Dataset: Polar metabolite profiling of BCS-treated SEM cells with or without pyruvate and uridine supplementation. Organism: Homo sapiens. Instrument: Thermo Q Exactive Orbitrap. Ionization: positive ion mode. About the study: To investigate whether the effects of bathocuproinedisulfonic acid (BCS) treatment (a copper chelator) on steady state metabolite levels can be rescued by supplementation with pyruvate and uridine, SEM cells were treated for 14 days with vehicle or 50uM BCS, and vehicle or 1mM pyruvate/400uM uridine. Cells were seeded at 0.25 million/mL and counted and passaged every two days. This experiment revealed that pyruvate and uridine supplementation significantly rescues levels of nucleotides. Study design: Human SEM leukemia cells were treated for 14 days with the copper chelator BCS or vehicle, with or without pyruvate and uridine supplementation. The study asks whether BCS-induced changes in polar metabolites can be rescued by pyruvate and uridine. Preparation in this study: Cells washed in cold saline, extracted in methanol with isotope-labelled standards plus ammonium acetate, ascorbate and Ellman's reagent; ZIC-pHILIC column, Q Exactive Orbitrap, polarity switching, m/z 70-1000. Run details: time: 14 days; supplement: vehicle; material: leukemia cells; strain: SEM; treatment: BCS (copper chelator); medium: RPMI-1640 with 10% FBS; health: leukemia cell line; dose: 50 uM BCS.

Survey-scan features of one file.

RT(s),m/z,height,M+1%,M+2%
1113,160.901,1.4e7,1,15
1113,282.838,1.6e6,3,20
1116,216.867,9.8e5,-,-
1118,298.812,1.2e6,2,31
1120,176.875,1.0e7,1,21
1121,94.929,4.0e6,-,-
1129,94.929,3.9e6,-,-
1132,128.953,6.4e6,-,-
1132,144.927,6.3e6,-,-
1132,184.919,8.9e5,-,-
1132,250.891,8.7e5,-,-
1143,171.149,7.0e5,-,-
1157,128.953,1.3e6,-,-
1159,171.149,7.2e5,-,-
1173,128.953,2.4e6,-,-
1187,212.095,1.3e6,8,5
1187,74.096,1.1e6,-,-
1195,118.086,1.4e6,-,-
